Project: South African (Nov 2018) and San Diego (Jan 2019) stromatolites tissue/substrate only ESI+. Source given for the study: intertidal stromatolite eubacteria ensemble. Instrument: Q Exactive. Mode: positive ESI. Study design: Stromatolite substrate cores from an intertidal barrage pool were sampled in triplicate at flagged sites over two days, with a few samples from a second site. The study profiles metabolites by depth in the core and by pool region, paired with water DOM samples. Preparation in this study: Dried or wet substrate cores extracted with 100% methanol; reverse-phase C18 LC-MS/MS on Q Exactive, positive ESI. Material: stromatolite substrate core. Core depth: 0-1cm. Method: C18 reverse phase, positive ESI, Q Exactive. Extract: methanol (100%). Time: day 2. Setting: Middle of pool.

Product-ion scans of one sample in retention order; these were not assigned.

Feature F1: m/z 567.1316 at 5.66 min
small peaks (≤ 15 %) at m/z 140.1685 184.0109 185.1479 204.8806 208.0960 288.0172 314.2717 495.2735 526.5867.
mid-size peaks (15–50 %) at m/z 523.2696 549.2908.
big peaks (> 50 %) at m/z 567.1317.

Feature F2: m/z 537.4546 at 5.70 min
small peaks (≤ 15 %) at m/z 117.0550 421.2416 433.3300 434.3320 449.2351 449.3220 519.2752.
mid-size peaks (15–50 %) at m/z 450.3271.
big peaks (> 50 %) at m/z 537.4526.

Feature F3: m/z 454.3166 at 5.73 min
small peaks (≤ 15 %) at m/z 93.0700 121.0647 123.0805 139.0754 153.0911 167.0705 181.0856 184.0968 199.0964 212.0919 227.0915 310.1666 315.9961 324.1806 324.2162 413.2667 422.2912.
mid-size peaks (15–50 %) at m/z 99.0805 149.0598 166.0865 195.0650.
big peaks (> 50 %) at m/z 194.0812.

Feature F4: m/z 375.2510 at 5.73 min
small peaks (≤ 15 %) at m/z 81.0702 117.9554 125.0591 143.0705 227.1999 249.7251.
big peaks (> 50 %) at m/z 375.2510.

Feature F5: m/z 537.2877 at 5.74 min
small peaks (≤ 15 %) at m/z 111.9348 120.9870 208.2298 267.1831 275.1147 289.3569 361.2682 376.8863 393.2369 421.2400 434.3314 449.2352 449.3241 450.3266 490.2371 494.2630.
mid-size peaks (15–50 %) at m/z 519.2747.
big peaks (> 50 %) at m/z 537.2882.

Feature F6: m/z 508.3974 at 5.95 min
mid-size peaks (15–50 %) at m/z 405.3340 508.3976.
big peaks (> 50 %) at m/z 421.3288.

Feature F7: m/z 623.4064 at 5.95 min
small peaks (≤ 15 %) at m/z 141.0463 182.0594 200.8325 270.9351 295.1675 531.3398 545.2183 549.3340 552.0528 603.6082 605.3944.
big peaks (> 50 %) at m/z 623.4071.

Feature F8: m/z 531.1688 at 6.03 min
small peaks (≤ 15 %) at m/z 201.1950 205.1720 367.1192 381.1396 382.1464 397.1319 398.1387 426.1334 438.2182 474.1728 502.1632.
mid-size peaks (15–50 %) at m/z 475.1792.
big peaks (> 50 %) at m/z 503.1743 531.1677.

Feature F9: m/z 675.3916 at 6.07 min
small peaks (≤ 15 %) at m/z 109.1012 267.9590 343.3680 464.1927 608.1513.
mid-size peaks (15–50 %) at m/z 367.3186.
big peaks (> 50 %) at m/z 543.3508 675.3928.

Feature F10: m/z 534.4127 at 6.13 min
mid-size peaks (15–50 %) at m/z 431.3499 534.4128.
big peaks (> 50 %) at m/z 447.3445.

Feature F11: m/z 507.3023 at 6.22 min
small peaks (≤ 15 %) at m/z 104.9681 122.9785 164.9893 219.0001 237.0103.
mid-size peaks (15–50 %) at m/z 194.9997.
big peaks (> 50 %) at m/z 97.0285 507.3021.

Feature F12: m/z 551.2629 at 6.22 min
small peaks (≤ 15 %) at m/z 419.1818 423.2525 451.2448 481.8065 495.2729 505.2598.
mid-size peaks (15–50 %) at m/z 464.3438 523.2708 533.2771.
big peaks (> 50 %) at m/z 551.2637.

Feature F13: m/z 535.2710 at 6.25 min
small peaks (≤ 15 %) at m/z 109.8948 164.9889 209.2245 219.0000 235.8085 279.0223 331.0471 331.2225 420.6745 435.2568 447.2157 463.5657 468.2358 521.2333.
big peaks (> 50 %) at m/z 97.0285 535.2689.

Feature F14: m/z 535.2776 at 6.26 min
small peaks (≤ 15 %) at m/z 201.0674 207.9625 218.9993 278.9650 382.3798 411.2709 448.3461 489.2639 506.2364.
mid-size peaks (15–50 %) at m/z 331.2205.
big peaks (> 50 %) at m/z 97.0285 535.2698.

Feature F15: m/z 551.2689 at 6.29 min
small peaks (≤ 15 %) at m/z 159.9366 206.0719 252.1868 303.8086 451.2464 493.2617 495.2709.
mid-size peaks (15–50 %) at m/z 464.3437 523.2756 533.2799.
big peaks (> 50 %) at m/z 551.2659.

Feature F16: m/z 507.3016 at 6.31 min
small peaks (≤ 15 %) at m/z 104.9679 122.9786 138.9741 152.0568 153.0616 164.9890 219.0001 237.0104.
mid-size peaks (15–50 %) at m/z 194.9996.
big peaks (> 50 %) at m/z 97.0285 507.3022.

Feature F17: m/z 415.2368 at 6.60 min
small peaks (≤ 15 %) at m/z 94.9157 143.9247 152.9978 188.9199 190.8430 266.9262 295.1950 315.7390 336.2238 357.2377 369.2325 415.2367.
mid-size peaks (15–50 %) at m/z 331.2159.
big peaks (> 50 %) at m/z 313.2052.

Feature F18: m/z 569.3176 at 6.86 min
small peaks (≤ 15 %) at m/z 93.8703 95.0106 145.1015 149.0208 158.9766 196.9553 216.9819 227.0033 273.0098 291.0184 379.1663 432.4136 537.2452.
mid-size peaks (15–50 %) at m/z 289.0023.
big peaks (> 50 %) at m/z 569.3163.

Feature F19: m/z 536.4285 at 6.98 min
small peaks (≤ 15 %) at m/z 339.4126 433.7757 495.3100.
mid-size peaks (15–50 %) at m/z 433.3655 536.4277.
big peaks (> 50 %) at m/z 449.3603.

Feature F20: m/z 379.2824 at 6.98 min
small peaks (≤ 15 %) at m/z 105.0335 120.0245 204.0804 250.0596.
big peaks (> 50 %) at m/z 232.0756 250.0863 379.2820.

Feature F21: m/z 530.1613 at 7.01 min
small peaks (≤ 15 %) at m/z 236.1494 336.3618 380.1292 425.1330 445.1795 473.1656 474.1693 500.1398.
mid-size peaks (15–50 %) at m/z 501.1586 502.1660.
big peaks (> 50 %) at m/z 530.1617.

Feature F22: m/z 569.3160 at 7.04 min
small peaks (≤ 15 %) at m/z 95.0103 106.9290 143.9531 144.9606 149.0216 158.9757 193.9135 227.0034 255.0987 273.0090 291.0199.
mid-size peaks (15–50 %) at m/z 216.9817 289.0030.
big peaks (> 50 %) at m/z 569.3152.

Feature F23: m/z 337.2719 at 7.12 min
small peaks (≤ 15 %) at m/z 96.0878 112.1508 120.9503 122.9673 136.8402 185.0105 189.0064 193.8656 269.1062.
mid-size peaks (15–50 %) at m/z 267.0899.
big peaks (> 50 %) at m/z 337.2713.

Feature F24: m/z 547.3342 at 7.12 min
small peaks (≤ 15 %) at m/z 83.0493 136.9945 547.3328.
mid-size peaks (15–50 %) at m/z 194.9998 251.0262.
big peaks (> 50 %) at m/z 111.0442 269.0367.

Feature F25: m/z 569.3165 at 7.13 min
small peaks (≤ 15 %) at m/z 85.9906 95.0103 95.0855 158.9765 216.9815 240.9834 273.0076 289.0023 291.0192 293.9915 320.3869 321.8841.
big peaks (> 50 %) at m/z 569.3159.

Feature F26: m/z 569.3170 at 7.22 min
small peaks (≤ 15 %) at m/z 95.0103 103.8921 144.9608 267.7547 273.0091 291.0180.
mid-size peaks (15–50 %) at m/z 216.9815 289.0038.
big peaks (> 50 %) at m/z 569.3158.

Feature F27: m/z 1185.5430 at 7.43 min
small peaks (≤ 15 %) at m/z 82.1092 160.8958 193.8350 249.9151 461.2349 594.3741 709.1073 741.8431.
mid-size peaks (15–50 %) at m/z 533.2563 534.2581.
big peaks (> 50 %) at m/z 593.2754 594.2794.

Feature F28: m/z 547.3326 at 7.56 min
small peaks (≤ 15 %) at m/z 83.0494 547.3353.
mid-size peaks (15–50 %) at m/z 194.9997 251.0258.
big peaks (> 50 %) at m/z 111.0441 269.0365.

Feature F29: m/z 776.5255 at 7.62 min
small peaks (≤ 15 %) at m/z 113.0598 118.0737 140.0680 301.7223 461.2509 479.5144 702.4885.
mid-size peaks (15–50 %) at m/z 349.1976 776.5247.
big peaks (> 50 %) at m/z 689.4599.

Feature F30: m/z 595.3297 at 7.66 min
small peaks (≤ 15 %) at m/z 154.0872 375.8976 437.2671 523.3055 551.3018 567.3322.
mid-size peaks (15–50 %) at m/z 535.2631.
big peaks (> 50 %) at m/z 595.3355.

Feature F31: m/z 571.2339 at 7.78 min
small peaks (≤ 15 %) at m/z 91.8696 140.1041 228.2806 483.1758 489.3148 509.2312 553.2224.
mid-size peaks (15–50 %) at m/z 498.2033 527.2420.
big peaks (> 50 %) at m/z 571.2303.

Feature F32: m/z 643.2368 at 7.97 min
small peaks (≤ 15 %) at m/z 75.9114 139.0237 226.0826 261.2972 423.7552 519.1937 527.2576 533.1804 537.2070 554.9703 565.1989.
mid-size peaks (15–50 %) at m/z 625.2194.
big peaks (> 50 %) at m/z 643.2398.

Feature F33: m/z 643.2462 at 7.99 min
small peaks (≤ 15 %) at m/z 272.8213 413.3645 519.1979 549.2062.
mid-size peaks (15–50 %) at m/z 625.2194.
big peaks (> 50 %) at m/z 643.2484.

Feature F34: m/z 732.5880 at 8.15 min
small peaks (≤ 15 %) at m/z 110.1497 113.0599 147.0740 184.0728 265.0907 347.0842 391.2843 482.0854.
mid-size peaks (15–50 %) at m/z 658.5349.
big peaks (> 50 %) at m/z 645.5082.

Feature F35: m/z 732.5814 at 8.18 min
small peaks (≤ 15 %) at m/z 113.0596 184.0731 391.2812 420.9410 459.1719.
mid-size peaks (15–50 %) at m/z 658.5395 732.5711.
big peaks (> 50 %) at m/z 645.5063.

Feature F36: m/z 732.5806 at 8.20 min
small peaks (≤ 15 %) at m/z 113.0596 142.1235 147.1344 184.0730 210.0165 236.9220 389.2682 391.2804 428.7408.
mid-size peaks (15–50 %) at m/z 658.5397.
big peaks (> 50 %) at m/z 645.5075 732.5901.

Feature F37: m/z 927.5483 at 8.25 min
small peaks (≤ 15 %) at m/z 455.1720 499.1989 529.2097 543.2201 558.2108 588.2195 599.2157 617.2253 634.2233.
mid-size peaks (15–50 %) at m/z 589.2305 631.2413 649.2510.
big peaks (> 50 %) at m/z 571.2192.

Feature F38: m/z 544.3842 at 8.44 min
small peaks (≤ 15 %) at m/z 133.0648 151.0755 163.0756 165.0553 183.0648 197.0808 235.1324 263.1272 299.1502 337.2017 355.2106 411.2731.
mid-size peaks (15–50 %) at m/z 161.0599 179.0704 189.0548 207.0654 281.1390.
big peaks (> 50 %) at m/z 225.0761.

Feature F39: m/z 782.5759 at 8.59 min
small peaks (≤ 15 %) at m/z 200.1288 273.0955 276.9060 368.8495 451.8843 494.3126 631.0187 661.6453.
mid-size peaks (15–50 %) at m/z 144.1021 456.3690 512.3203.
big peaks (> 50 %) at m/z 236.1494 474.3788 750.5522 782.5757.

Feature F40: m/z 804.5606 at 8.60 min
small peaks (≤ 15 %) at m/z 113.0600 142.1223 461.2514 469.6828 730.5220 745.4812.
mid-size peaks (15–50 %) at m/z 349.1987 804.5594.
big peaks (> 50 %) at m/z 717.4913.

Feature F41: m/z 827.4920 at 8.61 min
small peaks (≤ 15 %) at m/z 92.1090 188.0677 225.9976 255.1178 311.1367 460.2087 510.2576 621.2319 657.3245 663.0294 799.7753.
mid-size peaks (15–50 %) at m/z 397.1746.
big peaks (> 50 %) at m/z 827.4930.

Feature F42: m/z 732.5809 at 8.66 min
small peaks (≤ 15 %) at m/z 113.0597 113.9759 184.0728 195.0021 369.2974 391.2829 466.3489.
mid-size peaks (15–50 %) at m/z 658.5415.
big peaks (> 50 %) at m/z 645.5062 732.5754.

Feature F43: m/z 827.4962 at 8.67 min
small peaks (≤ 15 %) at m/z 154.0843 311.1372 397.1720 510.2553 657.3275.
big peaks (> 50 %) at m/z 827.4916.

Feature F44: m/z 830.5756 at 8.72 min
small peaks (≤ 15 %) at m/z 95.9699 142.1228 183.9277 259.0314 293.3681 316.1701 341.0326 419.3152 461.2511 468.8815 546.6016 756.5378.
mid-size peaks (15–50 %) at m/z 349.1977 830.5781.
big peaks (> 50 %) at m/z 743.5061.

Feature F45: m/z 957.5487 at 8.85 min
small peaks (≤ 15 %) at m/z 86.9628 99.0532 131.9033 209.8235 442.1982 604.2144 605.1873 637.2128 673.6512.
mid-size peaks (15–50 %) at m/z 574.2082 615.2106 679.2606.
big peaks (> 50 %) at m/z 647.2347.

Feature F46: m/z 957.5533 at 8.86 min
small peaks (≤ 15 %) at m/z 112.0096 115.9800 318.9154 515.1953 542.1818 587.1748 604.2182 605.1895 733.3253 806.7347.
mid-size peaks (15–50 %) at m/z 574.2090 615.2081 637.2136 679.2623.
big peaks (> 50 %) at m/z 647.2347.

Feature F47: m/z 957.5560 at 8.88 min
small peaks (≤ 15 %) at m/z 83.9817 286.9028 359.9503 515.1896 592.2090 604.2149 615.2099.
mid-size peaks (15–50 %) at m/z 679.2603.
big peaks (> 50 %) at m/z 574.2056 647.2341.

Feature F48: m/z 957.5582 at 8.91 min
small peaks (≤ 15 %) at m/z 142.1070 429.8412 542.1846 592.2159 615.2115.
mid-size peaks (15–50 %) at m/z 604.2142 679.2604.
big peaks (> 50 %) at m/z 574.2050 647.2352.

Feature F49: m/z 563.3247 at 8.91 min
small peaks (≤ 15 %) at m/z 83.0495 97.0285 136.9402 138.9560 197.0807 267.0033 285.0139 421.2390 476.2209.
mid-size peaks (15–50 %) at m/z 503.2435 535.2701.
big peaks (> 50 %) at m/z 111.0442.

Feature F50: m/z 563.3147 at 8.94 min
small peaks (≤ 15 %) at m/z 83.0494 136.9402 267.0032 285.0138 421.2393 476.2193.
mid-size peaks (15–50 %) at m/z 503.2443 535.2704.
big peaks (> 50 %) at m/z 111.0442.

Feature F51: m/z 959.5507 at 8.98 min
small peaks (≤ 15 %) at m/z 402.2029 426.2048 507.2246 519.2953 520.2029 535.2197 545.2042 563.2123 565.1940 575.2059 576.2049 579.2099 606.2197 648.2363 681.3421.
mid-size peaks (15–50 %) at m/z 444.2137 589.1931 621.2208 649.2332 681.2410.
big peaks (> 50 %) at m/z 607.2047 639.2305.

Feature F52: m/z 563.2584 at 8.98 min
small peaks (≤ 15 %) at m/z 136.9401 267.0030 285.0137 406.2163 420.2306 421.2385 461.1942 476.2198 477.2654 488.2209.
big peaks (> 50 %) at m/z 111.0441 503.2442 535.2703 563.2654.

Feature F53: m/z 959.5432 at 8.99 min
small peaks (≤ 15 %) at m/z 249.7839 402.2029 443.2034 507.2258 520.1960 545.2045 561.1938 563.2112 565.1935 576.2049 579.2119 595.2425 625.2112 648.2277 649.2328 681.3514.
mid-size peaks (15–50 %) at m/z 444.2131 589.1931 621.2208 681.2452.
big peaks (> 50 %) at m/z 607.2042 639.2305.

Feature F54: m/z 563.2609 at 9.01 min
small peaks (≤ 15 %) at m/z 285.0132 406.2126 420.2312 421.2401 461.1947 473.1963 476.2193 477.2655 488.2223.
mid-size peaks (15–50 %) at m/z 111.0441.
big peaks (> 50 %) at m/z 503.2444 535.2706 563.2662.

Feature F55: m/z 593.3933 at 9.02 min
small peaks (≤ 15 %) at m/z 81.0702 95.0858 97.1011 109.1015 114.0544 124.0065 129.0177 163.1025 252.2683 334.2413 352.2519 353.2556 504.4654 504.7930 522.6290 557.4429 575.4538.
mid-size peaks (15–50 %) at m/z 335.2437 547.3936.
big peaks (> 50 %) at m/z 525.4125.

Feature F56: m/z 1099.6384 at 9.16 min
small peaks (≤ 15 %) at m/z 84.0258 85.0285 91.0389 97.0285 98.8988 127.0407 148.1351 347.0952 405.1374 497.3056 567.1895 843.3948.
mid-size peaks (15–50 %) at m/z 821.4076.
big peaks (> 50 %) at m/z 1099.6356.

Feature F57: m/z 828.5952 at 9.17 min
small peaks (≤ 15 %) at m/z 84.9937 90.0702 113.0599 184.0735 459.2747 472.5233 587.4242 828.5922.
mid-size peaks (15–50 %) at m/z 347.2192.
big peaks (> 50 %) at m/z 741.5271.

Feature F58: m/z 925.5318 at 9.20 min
small peaks (≤ 15 %) at m/z 183.8408 524.1711 569.2051 574.2122.
mid-size peaks (15–50 %) at m/z 497.1833.
big peaks (> 50 %) at m/z 556.1959 629.2259.

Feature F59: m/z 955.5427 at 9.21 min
small peaks (≤ 15 %) at m/z 198.1699 246.7379 301.1374 514.2189 525.1794 530.2156 567.1868 583.2226 599.2144 601.2252 937.3245.
mid-size peaks (15–50 %) at m/z 523.1955 551.1940 555.1872 595.1810 609.1972 617.2271.
big peaks (> 50 %) at m/z 513.1768 572.1910 627.2100 645.2205 677.2466.

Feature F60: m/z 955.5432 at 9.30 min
small peaks (≤ 15 %) at m/z 550.1869 551.1938 567.1915 573.1981 595.1812 609.1989 677.2474 955.5392.
mid-size peaks (15–50 %) at m/z 523.1584 572.1908 645.2195.
big peaks (> 50 %) at m/z 513.1774 555.1878 627.2092.

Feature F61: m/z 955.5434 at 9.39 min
small peaks (≤ 15 %) at m/z 484.1388 508.1774 521.1844 522.1938 550.1871 551.1914 554.1852 567.1865 573.1993 577.1749 595.1818 609.1968 955.5403.
mid-size peaks (15–50 %) at m/z 523.1547 677.2474.
big peaks (> 50 %) at m/z 513.1772 555.1876 572.1909 627.2092 645.2190.

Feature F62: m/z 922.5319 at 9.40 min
small peaks (≤ 15 %) at m/z 101.8839 119.9135 150.0082 520.1976 576.1865 612.2124 626.2285 708.7076.
mid-size peaks (15–50 %) at m/z 594.2004.
big peaks (> 50 %) at m/z 550.2094 644.2366.

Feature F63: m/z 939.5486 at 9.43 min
small peaks (≤ 15 %) at m/z 88.9981 148.1401 417.6813 497.1837 524.1690 569.2025 587.2121 595.7410 597.1953 597.5090.
mid-size peaks (15–50 %) at m/z 661.2505.
big peaks (> 50 %) at m/z 556.1959 629.2250.
